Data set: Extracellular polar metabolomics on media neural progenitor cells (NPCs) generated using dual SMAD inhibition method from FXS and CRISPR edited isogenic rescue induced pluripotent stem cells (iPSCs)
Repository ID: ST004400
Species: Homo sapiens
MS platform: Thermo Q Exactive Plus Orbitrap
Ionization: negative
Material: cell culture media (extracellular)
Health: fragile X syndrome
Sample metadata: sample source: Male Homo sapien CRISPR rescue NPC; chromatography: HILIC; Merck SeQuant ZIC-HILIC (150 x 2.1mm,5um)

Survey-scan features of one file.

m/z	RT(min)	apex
134.864	2.06	7.6e4
181.053	2.08	2.5e5
158.126	2.08	7.5e4
249.032	2.09	1.5e5
253.145	2.10	5.8e4
144.110	2.13	4.9e5
165.040	2.13	2.1e5
115.014	2.13	1.6e5
115.050	2.13	1.4e5
99.044	2.13	1.1e5
135.038	2.13	6.8e4
164.071	2.13	6.0e4
73.016	2.15	6.8e4
120.065	2.18	4.6e5
197.082	2.18	8.1e4
149.054	2.18	7.1e4
201.113	2.18	6.8e4
139.014	2.18	5.9e4
277.018	2.18	9.4e4
227.108	2.20	1.5e5
105.959	2.20	1.2e5
123.901	2.20	1.1e5
103.002	2.20	8.1e4
163.075	2.20	8.0e4
154.061	2.20	7.9e4
124.059	2.20	6.5e4
154.050	2.20	6.5e4
376.185	2.21	1.9e5
106.980	2.23	5.3e5
351.034	2.23	1.7e5
131.043	2.23	7.3e4
231.100	2.23	5.8e4
375.182	2.25	7.5e5
301.145	2.25	5.7e5
251.092	2.25	2.1e5
90.970	2.25	7.0e4
148.039	2.25	6.7e4
121.028	2.27	1.6e5
242.176	2.27	1.5e5
133.991	2.27	6.7e4
221.104	2.28	2.0e5
136.039	2.30	1.0e5
117.927	2.30	7.6e4
140.071	2.30	6.7e4
129.091	2.32	5.1e5
199.050	2.32	1.5e5
203.001	2.32	9.1e4
100.998	2.32	7.8e4
399.109	2.33	1.8e5
415.140	2.33	1.2e5
207.012	2.35	4.2e5
171.102	2.35	3.7e5
185.027	2.35	1.3e5
292.892	2.35	7.2e4
111.044	2.35	7.0e4
172.062	2.37	6.8e5
162.066	2.37	6.7e5
124.050	2.37	6.6e5
144.056	2.37	6.1e5
146.071	2.37	5.8e5
149.046	2.37	5.8e5
213.089	2.37	5.7e5
108.019	2.37	4.7e5
116.024	2.37	4.6e5
210.078	2.37	4.5e5
190.073	2.37	4.2e5
108.055	2.37	4.1e5
158.046	2.37	4.0e5
185.082	2.37	4.0e5
183.067	2.37	3.9e5
200.094	2.37	3.8e5
161.082	2.37	3.8e5
212.094	2.37	3.7e5
214.073	2.37	3.5e5
119.060	2.37	3.4e5
123.019	2.37	3.3e5
120.019	2.37	3.3e5
150.030	2.37	3.1e5
89.013	2.37	3.1e5
76.003	2.37	3.1e5
165.077	2.37	3.1e5
156.056	2.37	3.0e5
196.062	2.37	3.0e5
174.066	2.37	2.6e5
205.072	2.37	2.5e5
158.071	2.37	2.5e5
152.045	2.37	2.5e5
94.003	2.37	2.4e5
191.057	2.37	2.4e5
241.084	2.37	2.3e5
162.078	2.37	2.3e5
215.093	2.37	2.2e5
169.051	2.37	2.2e5
147.030	2.37	2.2e5
142.040	2.37	2.1e5
203.093	2.37	2.1e5
199.073	2.37	2.1e5
132.019	2.37	2.0e5
148.062	2.37	2.0e5
178.061	2.37	1.9e5
